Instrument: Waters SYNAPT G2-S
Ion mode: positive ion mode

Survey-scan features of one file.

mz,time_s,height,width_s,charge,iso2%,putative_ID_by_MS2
453.171,396,3.0e3,24,-,-,
481.203,396,2.7e3,25,-,-,
302.231,401,2.0e5,12,-,-,
448.303,401,2.0e4,12,-,-,
465.170,401,1.1e4,17,-,-,
295.150,401,6.2e3,17,-,-,
231.138,401,5.9e3,17,-,-,
353.155,401,4.8e3,20,-,-,
589.295,401,4.2e3,36,-,-,
265.140,401,3.2e3,17,-,-,
153.127,401,3.1e3,32,-,-,
249.147,401,2.9e3,32,-,-,
451.191,404,6.1e3,17,-,-,
607.304,404,4.5e3,29,-,-,
415.228,404,2.9e3,17,-,-,
314.231,409,3.0e5,17,-,-,
355.261,409,2.6e4,17,1,-,
219.174,409,2.4e4,13,-,-,C15H23O+
213.145,409,1.5e4,13,-,-,
255.158,409,1.2e4,17,-,-,
373.271,409,6.1e3,22,1,-,
299.196,409,4.9e3,29,-,-,
439.191,409,4.8e3,32,1,-,
428.276,409,4.3e3,12,-,-,
147.117,409,3.1e3,49,-,-,
358.257,413,7.9e4,12,1,-,
357.277,413,4.4e4,17,-,-,
591.310,413,2.7e4,17,1,-,C30H48NaO10+
338.231,413,2.2e4,13,-,-,
412.282,413,1.0e4,12,1,-,
300.158,413,7.7e3,12,-,-,
165.091,413,5.4e3,17,-,-,
391.134,413,5.4e3,17,-,-,
535.211,413,5.1e3,17,-,-,
326.231,413,4.9e3,20,-,-,
321.166,413,2.6e3,57,-,-,
327.160,413,2.5e3,33,-,-,
535.284,418,4.9e4,12,-,-,C27H44NaO9+
257.225,418,4.0e4,20,-,-,
441.207,418,2.7e4,15,1,-,
369.150,418,6.7e3,15,-,-,
283.240,418,6.1e3,20,-,-,
453.170,418,5.8e3,12,-,-,
265.177,418,4.4e3,20,-,-,
323.182,418,4.0e3,20,-,-,
189.163,418,3.6e3,33,-,-,
465.207,418,3.1e3,20,-,-,
175.148,418,2.7e3,49,-,-,
467.149,421,6.5e4,12,-,-,
209.117,421,6.2e4,12,-,-,
454.290,421,3.2e4,29,-,-,
261.109,421,1.1e4,17,-,-,
291.119,421,9.6e3,20,-,-,
393.150,421,5.4e3,12,-,-,
223.132,421,2.7e3,20,-,-,
255.210,425,9.7e4,15,-,-,C19H27+
553.291,425,4.4e4,15,-,-,
273.220,425,2.1e4,20,-,-,
409.147,425,1.9e4,12,-,-,
328.247,425,1.3e4,20,-,-,
437.212,425,1.2e4,15,1,-,
215.179,425,6.9e3,15,-,-,
199.148,425,6.2e3,15,-,-,
479.221,425,6.1e3,15,-,-,
340.247,425,5.1e3,15,-,-,
449.250,425,4.0e3,29,-,-,
173.132,425,3.0e3,15,-,-,
344.187,429,2.6e3,17,-,-,
414.298,433,1.5e5,17,1,-,
357.276,433,2.2e4,25,1,-,
339.266,433,7.1e3,28,1,-,
161.132,433,5.5e3,32,-,-,
513.264,433,3.6e3,12,-,-,
321.256,433,3.1e3,33,-,-,
555.305,438,3.6e4,17,-,-,
443.222,441,1.5e4,13,-,-,
591.309,441,1.2e4,12,1,-,
342.262,441,9.5e3,16,1,-,
288.288,446,6.2e4,23,1,-,
416.313,449,3.7e4,12,-,-,C26H42NO3+
477.206,449,8.1e3,16,-,-,
359.181,449,6.5e3,20,-,-,
419.201,449,2.7e3,23,1,-,
449.248,458,2.7e3,25,1,-,
245.078,458,2.6e3,13,-,-,
493.274,458,2.6e3,16,-,-,
400.245,466,2.2e4,23,-,-,
316.319,477,5.2e4,12,1,-,
421.218,477,2.7e3,16,-,-,
337.233,486,3.2e3,20,-,-,
337.103,489,3.2e4,20,-,-,
359.238,494,1.8e4,13,1,-,
100.957,494,3.8e3,130,-,-,
115.964,497,2.9e3,141,-,-,
141.983,497,2.8e3,130,1,-,
241.177,502,2.7e3,28,-,-,
332.329,505,1.9e4,16,-,-,
139.988,509,6.6e3,121,-,-,
661.388,509,2.7e3,12,-,-,
365.133,522,5.3e4,13,-,-,
654.378,525,2.8e4,24,-,-,
644.694,525,1.8e4,17,-,-,
624.693,525,1.7e4,12,-,-,
610.353,525,1.3e4,17,-,-,
667.400,525,1.0e4,16,-,-,
623.375,525,8.1e3,29,-,-,
615.344,525,7.5e3,17,3,-,
588.343,525,3.3e3,29,-,-,
565.992,530,7.9e4,16,3,-,
521.966,530,5.6e4,12,3,-,
823.467,530,4.9e4,12,-,-,
542.301,530,4.6e4,16,-,-,
771.956,530,4.5e4,12,-,-,
580.667,530,4.2e4,16,3,-,
779.441,530,3.8e4,12,2,-,
585.992,530,2.7e4,24,-,-,
772.457,530,2.0e4,12,-,-,
579.349,530,1.8e4,16,-,-,
595.676,530,1.7e4,16,3,-,
600.667,530,1.4e4,17,3,-,
547.291,530,1.4e4,20,-,-,
544.323,530,1.2e4,20,-,-,
570.331,530,7.2e3,25,-,-,
585.337,530,3.4e3,20,-,-,
177.112,530,3.1e3,24,-,-,
500.294,530,3.0e3,25,-,-,
232.129,530,2.5e3,37,-,-,
683.403,534,1.9e5,20,-,-,
705.416,534,1.7e5,17,-,-,
713.402,534,1.2e5,17,2,-,
691.390,534,1.1e5,17,1,-,
661.390,534,1.1e5,17,2,-,
735.415,534,7.2e4,17,2,-,
669.377,534,6.7e4,12,-,-,
749.442,534,4.6e4,17,2,-,
757.428,534,3.6e4,12,1,-,
478.275,534,3.4e4,17,-,-,
491.297,534,7.2e3,12,-,-,
701.382,534,3.6e3,12,-,-,
133.086,534,3.2e3,21,-,-,
595.350,537,1.3e5,16,-,-,
573.338,537,1.1e5,16,1,-,
617.364,537,1.0e5,16,2,-,
639.376,537,6.1e4,12,2,-,
625.351,537,6.1e4,16,2,-,
614.886,537,3.9e4,21,-,-,
647.364,537,3.8e4,12,2,-,
559.312,537,2.9e4,12,1,-,
529.313,537,1.7e4,24,1,-,
655.351,537,8.6e3,17,-,-,
605.339,537,4.2e3,25,-,-,
649.366,537,3.1e3,17,-,-,
815.506,542,9.7e4,13,1,-,
485.287,542,7.6e4,17,-,-,
831.479,542,4.3e4,13,-,-,
810.550,542,2.0e4,13,-,-,
742.428,542,3.5e3,34,-,-,
683.429,546,4.0e5,20,-,-,
727.454,546,3.8e5,17,-,-,
771.480,546,1.7e5,17,1,-,
787.454,546,7.0e4,17,-,-,
655.376,546,6.0e4,17,-,-,
640.406,546,4.9e4,20,-,-,
668.398,546,7.7e3,20,-,-,
698.402,546,6.4e3,37,-,-,
507.325,551,8.2e4,17,-,-,
551.351,551,5.2e4,17,1,-,
595.377,551,2.7e4,17,1,-,
567.325,551,1.3e4,12,-,-,
611.350,551,1.1e4,17,-,-,
590.422,551,7.3e3,17,-,-,
580.346,551,3.6e3,32,-,-,
448.268,554,5.7e3,15,-,-,
713.417,559,3.7e3,15,-,-,
625.367,559,3.4e3,15,-,-,
311.125,563,4.0e3,20,-,-,
648.463,563,3.5e3,12,-,-,
623.373,563,2.7e3,15,-,-,
297.238,566,6.6e4,15,1,-,
341.264,566,6.1e4,15,-,-,
385.290,566,4.7e4,20,-,-,
429.316,566,4.2e4,15,-,-,
473.342,566,1.3e4,20,-,-,
357.238,566,6.5e3,20,-,-,
491.293,566,3.9e3,15,-,-,
535.321,566,3.7e3,20,-,-,
443.331,571,1.1e4,20,1,-,
399.305,571,1.0e4,25,-,-,
487.357,571,8.2e3,20,1,-,
531.382,571,4.3e3,20,1,-,
575.409,574,3.7e3,20,-,-,
619.435,574,2.7e3,20,-,-,
311.254,579,4.2e4,17,1,-,
256.262,579,2.0e4,13,-,-,
355.280,579,1.6e4,25,1,-,
337.233,579,1.1e4,13,-,-,
144.102,579,4.9e3,96,1,-,
327.228,579,3.3e3,17,-,-,
184.889,579,2.6e3,57,-,-,
170.096,583,7.7e3,240,1,3,
